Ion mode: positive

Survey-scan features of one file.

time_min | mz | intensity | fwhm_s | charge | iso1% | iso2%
4.28 | 648.119 | 1.9e2 | 4 | - | - | -
4.28 | 699.128 | 1.3e2 | 5 | - | - | -
4.28 | 489.065 | 1.0e2 | 3 | - | - | -
4.28 | 977.215 | 8.3e1 | 6 | - | - | -
4.28 | 287.076 | 6.6e1 | 3 | - | - | -
4.28 | 160.087 | 6.2e1 | 3 | - | - | -
4.28 | 651.127 | 4.4e1 | 3 | 1 | 44 | -
4.30 | 595.200 | 1.3e4 | 4 | 1 | 24 | 6
4.30 | 236.197 | 5.0e2 | 4 | - | - | -
4.30 | 383.018 | 3.9e1 | 3 | - | - | -
4.30 | 145.061 | 3.8e1 | 6 | - | - | -
4.30 | 127.048 | 3.5e1 | 3 | - | - | -
4.32 | 231.065 | 4.2e1 | 6 | - | - | -
4.34 | 449.134 | 7.9e2 | 4 | - | - | -
4.34 | 547.095 | 3.8e1 | 7 | - | - | -
4.35 | 625.215 | 4.7e2 | 3 | - | - | -
4.39 | 741.272 | 1.2e2 | 8 | 1 | 37 | -
4.39 | 184.998 | 5.2e1 | 17 | - | - | -
4.40 | 565.190 | 6.5e1 | 6 | - | - | -
4.44 | 100.515 | 1.8e2 | 88 | - | - | -
4.44 | 100.019 | 4.4e1 | 20 | - | - | -
4.52 | 186.973 | 5.4e1 | 9 | - | - | -
4.56 | 160.086 | 6.6e2 | 4 | - | - | -
4.56 | 538.032 | 4.3e2 | 4 | 1 | 32 | 47
4.56 | 399.146 | 3.9e2 | 3 | - | - | -
4.56 | 535.031 | 3.9e2 | 4 | 1 | 32 | 50
4.56 | 237.084 | 3.3e2 | 4 | - | - | -
4.56 | 130.072 | 1.0e2 | 3 | - | - | -
4.57 | 1181.368 | 1.4e2 | 7 | 1 | 70 | 27
4.59 | 207.153 | 8.2e1 | 4 | - | - | -
4.62 | 533.092 | 4.9e1 | 6 | - | - | -
4.64 | 579.207 | 1.5e4 | 4 | 1 | 20 | 5
4.64 | 433.136 | 2.8e3 | 4 | 1 | 29 | 6
4.64 | 676.159 | 3.3e2 | 4 | 1 | 36 | -
4.64 | 1215.326 | 2.8e2 | 4 | 1 | 49 | -
4.64 | 530.091 | 2.6e2 | 4 | 1 | 27 | -
4.64 | 717.187 | 1.2e2 | 4 | - | - | -
4.64 | 632.121 | 8.9e1 | 4 | - | - | -
4.64 | 694.165 | 5.4e1 | 4 | - | - | -
4.69 | 1095.360 | 6.0e1 | 8 | - | - | -
4.69 | 145.965 | 4.9e1 | 30 | - | - | -
4.69 | 140.962 | 4.4e1 | 19 | - | - | -
4.71 | 609.219 | 3.4e2 | 3 | - | - | -
4.71 | 975.299 | 2.6e2 | 8 | 1 | 51 | 22
4.71 | 111.026 | 4.5e1 | 9 | - | - | -
4.71 | 101.973 | 4.3e1 | 16 | - | - | -
4.71 | 113.973 | 3.6e1 | 20 | - | - | -
4.76 | 558.317 | 1.2e2 | 9 | 1 | 41 | -
4.76 | 141.002 | 5.7e1 | 12 | - | - | -
4.76 | 184.998 | 5.1e1 | 20 | - | - | -
4.78 | 310.121 | 3.6e1 | 9 | - | - | -
4.80 | 130.074 | 2.0e2 | 4 | - | - | -
4.80 | 307.123 | 3.4e1 | 7 | - | - | -
4.81 | 115.972 | 1.6e2 | 88 | - | - | -
4.81 | 117.968 | 7.2e1 | 68 | - | - | -
4.83 | 158.973 | 8.5e1 | 63 | - | - | -
4.83 | 489.170 | 4.4e1 | 5 | - | - | -
4.86 | 355.142 | 8.9e1 | 6 | - | - | -
4.86 | 137.974 | 3.5e1 | 49 | - | - | -
4.86 | 133.985 | 3.4e1 | 6 | - | - | -
4.88 | 141.968 | 4.4e1 | 30 | - | - | -
4.90 | 412.033 | 3.4e1 | 8 | - | - | -
4.91 | 225.092 | 2.6e2 | 8 | - | - | -
4.91 | 1074.220 | 1.6e2 | 8 | - | - | -
4.91 | 513.130 | 1.0e2 | 6 | - | - | -
4.91 | 1088.241 | 5.5e1 | 6 | - | - | -
4.91 | 1545.214 | 5.1e1 | 7 | - | - | -
4.91 | 1050.252 | 3.6e1 | 7 | - | - | -
4.93 | 1077.230 | 2.6e3 | 6 | 1 | 47 | 48
4.93 | 647.164 | 2.0e3 | 5 | 1 | 34 | 9
4.93 | 1417.324 | 1.1e3 | 4 | 1 | 60 | 53
4.93 | 1075.224 | 7.7e2 | 5 | 1 | 60 | -
4.93 | 208.086 | 7.5e2 | 8 | - | - | -
4.93 | 341.107 | 7.2e2 | 5 | 1 | 19 | -
4.93 | 547.177 | 6.6e2 | 4 | - | - | -
4.93 | 1415.321 | 6.0e2 | 4 | 1 | 70 | -
4.93 | 681.205 | 5.6e2 | 5 | 1 | 36 | 10
4.93 | 207.495 | 5.6e2 | 4 | - | - | -
4.93 | 527.134 | 5.3e2 | 5 | - | - | -
4.93 | 679.192 | 4.6e2 | 5 | 1 | 58 | -
4.93 | 175.049 | 4.5e2 | 5 | - | - | -
4.93 | 517.167 | 3.4e2 | 4 | 1 | 35 | -
4.93 | 987.259 | 3.0e2 | 4 | - | - | -
4.93 | 545.162 | 2.1e2 | 4 | - | - | -
4.93 | 633.148 | 1.7e2 | 8 | - | - | -
4.93 | 383.135 | 1.7e2 | 3 | 1 | 30 | -
4.93 | 1071.223 | 1.6e2 | 5 | - | - | -
4.93 | 331.139 | 1.3e2 | 6 | - | - | -
4.93 | 1073.233 | 1.1e2 | 7 | - | - | -
4.93 | 1021.295 | 1.1e2 | 4 | 1 | 42 | -
4.93 | 531.152 | 1.1e2 | 8 | - | - | -
4.93 | 1020.291 | 9.2e1 | 3 | - | - | -
4.93 | 503.151 | 8.7e1 | 7 | - | - | -
4.93 | 275.076 | 8.1e1 | 4 | - | - | -
4.93 | 176.055 | 7.1e1 | 4 | - | - | -
4.93 | 1106.238 | 6.5e1 | 6 | 1 | 47 | -
4.93 | 663.168 | 6.5e1 | 6 | 1 | 67 | -
4.93 | 871.228 | 6.1e1 | 5 | - | - | -
4.93 | 147.054 | 5.6e1 | 5 | - | - | -
4.93 | 1401.304 | 5.4e1 | 6 | - | - | -
4.93 | 1403.302 | 4.5e1 | 6 | - | - | -
4.93 | 1099.781 | 4.1e1 | 4 | - | - | -
4.95 | 1063.200 | 9.9e1 | 9 | - | - | -
4.95 | 1045.254 | 7.0e1 | 6 | - | - | -
4.95 | 777.132 | 4.3e1 | 6 | - | - | -
4.97 | 353.038 | 2.1e2 | 7 | - | - | -
4.97 | 440.053 | 7.0e1 | 9 | - | - | -
4.98 | 231.992 | 1.8e2 | 12 | - | - | -
4.98 | 561.193 | 1.4e2 | 5 | - | - | -
4.98 | 438.058 | 1.3e2 | 10 | - | - | -
4.98 | 209.087 | 9.2e1 | 6 | - | - | -
5.00 | 748.141 | 1.4e2 | 5 | 1 | 65 | 30
5.00 | 363.093 | 1.3e2 | 6 | - | - | -
5.00 | 743.126 | 9.4e1 | 4 | - | - | -
5.00 | 680.190 | 9.0e1 | 6 | - | - | -
5.00 | 1205.123 | 6.7e1 | 9 | - | - | -
5.00 | 1203.127 | 6.3e1 | 5 | - | - | -
5.00 | 811.094 | 4.1e1 | 7 | - | - | -
5.00 | 466.996 | 3.9e1 | 5 | - | - | -
5.02 | 737.133 | 4.5e3 | 4 | 1 | 26 | 36
5.02 | 735.127 | 9.5e2 | 5 | 1 | 40 | -
5.02 | 358.134 | 8.9e2 | 4 | 1 | 20 | -
5.02 | 340.097 | 7.9e2 | 12 | - | - | -
5.02 | 730.127 | 5.1e2 | 6 | - | - | -
5.02 | 339.092 | 4.3e2 | 9 | - | - | -
5.02 | 207.428 | 4.0e2 | 3 | - | - | -
5.02 | 698.236 | 3.7e2 | 5 | - | - | -
5.02 | 734.125 | 3.7e2 | 4 | - | - | -
5.02 | 399.028 | 2.8e2 | 6 | - | - | -
5.02 | 703.193 | 2.3e2 | 5 | 1 | 33 | -
5.02 | 325.077 | 1.7e2 | 10 | 1 | 18 | -
5.02 | 435.051 | 1.3e2 | 6 | - | - | -
5.02 | 732.134 | 1.3e2 | 6 | - | - | -
5.02 | 1061.200 | 1.3e2 | 8 | 1 | 89 | -
5.02 | 395.033 | 1.3e2 | 6 | - | - | -
5.02 | 533.055 | 1.2e2 | 4 | - | - | -
5.02 | 721.104 | 1.2e2 | 7 | - | - | -
5.02 | 733.137 | 1.1e2 | 4 | - | - | -
5.02 | 809.096 | 8.9e1 | 8 | - | - | -
5.02 | 372.153 | 7.1e1 | 6 | - | - | -
5.02 | 1064.198 | 6.7e1 | 9 | 1 | 74 | -
5.02 | 1059.208 | 6.5e1 | 6 | - | - | -
5.02 | 1201.130 | 5.9e1 | 5 | - | - | -
5.02 | 1134.161 | 5.5e1 | 6 | - | - | -
5.02 | 790.178 | 5.0e1 | 7 | - | - | -
5.02 | 806.101 | 5.0e1 | 12 | - | - | -
5.03 | 1181.368 | 1.5e3 | 5 | 1 | 56 | 23
5.03 | 723.096 | 6.1e1 | 7 | 1 | 72 | -
5.03 | 379.062 | 5.7e1 | 10 | - | - | -
5.05 | 893.149 | 1.9e2 | 4 | - | - | -
5.05 | 889.137 | 1.1e2 | 3 | - | - | -
5.07 | 552.046 | 9.8e2 | 4 | - | - | -
5.07 | 254.099 | 8.0e2 | 4 | - | - | -
5.07 | 416.162 | 6.7e2 | 6 | 1 | 23 | -
5.07 | 132.056 | 4.3e2 | 4 | - | - | -
5.07 | 469.079 | 1.5e2 | 5 | - | - | -
5.07 | 555.049 | 1.5e2 | 4 | - | - | -
5.07 | 556.046 | 1.3e2 | 3 | - | - | -
5.07 | 550.047 | 1.3e2 | 4 | - | - | -
5.07 | 105.040 | 1.1e2 | 4 | - | - | -
5.07 | 114.045 | 7.6e1 | 3 | - | - | -
5.07 | 969.208 | 4.9e1 | 9 | - | - | -
5.07 | 1213.371 | 3.5e1 | 6 | - | - | -
5.07 | 1211.362 | 3.4e1 | 9 | - | - | -
5.12 | 141.002 | 4.2e1 | 7 | - | - | -
5.17 | 191.156 | 9.2e1 | 4 | - | - | -
5.17 | 209.164 | 5.4e1 | 5 | - | - | -
5.20 | 140.961 | 4.5e1 | 9 | - | - | -
5.22 | 184.997 | 4.4e1 | 10 | - | - | -
5.22 | 186.980 | 4.3e1 | 11 | - | - | -
5.22 | 141.006 | 3.7e1 | 7 | - | - | -
5.29 | 105.041 | 9.1e1 | 4 | - | - | -
5.29 | 233.987 | 3.5e1 | 6 | - | - | -
5.31 | 472.192 | 4.4e1 | 6 | - | - | -
5.32 | 521.064 | 1.4e2 | 4 | - | - | -
5.32 | 847.301 | 7.4e1 | 3 | - | - | -
5.34 | 222.111 | 3.9e2 | 6 | - | - | -
5.34 | 522.056 | 3.5e2 | 4 | - | - | -
5.34 | 437.090 | 1.4e2 | 4 | - | - | -
5.39 | 145.964 | 5.1e1 | 36 | - | - | -
5.39 | 141.001 | 4.9e1 | 14 | - | - | -
5.46 | 465.124 | 1.7e2 | 4 | - | - | -
5.46 | 140.963 | 4.1e1 | 21 | - | - | -
5.48 | 575.211 | 1.0e3 | 4 | 1 | 34 | 8
5.48 | 592.214 | 1.4e2 | 4 | - | - | -
5.48 | 445.076 | 5.9e1 | 5 | - | - | -
5.51 | 184.996 | 5.2e1 | 17 | - | - | -
5.53 | 119.094 | 4.2e1 | 4 | - | - | -
5.53 | 323.012 | 3.4e1 | 5 | - | - | -
5.56 | 286.077 | 5.2e1 | 5 | - | - | -
5.59 | 141.004 | 4.8e1 | 10 | - | - | -
5.66 | 191.154 | 3.9e1 | 7 | - | - | -
5.68 | 137.974 | 4.1e1 | 23 | - | - | -
5.70 | 141.967 | 4.0e1 | 24 | - | - | -
5.73 | 111.026 | 4.6e1 | 9 | - | - | -
5.73 | 154.978 | 3.4e1 | 220 | - | - | -
5.75 | 202.139 | 1.3e2 | 4 | - | - | -
5.78 | 207.080 | 7.7e1 | 7 | - | - | -
5.78 | 443.083 | 3.5e1 | 6 | - | - | -
5.80 | 369.139 | 2.1e2 | 5 | - | - | -
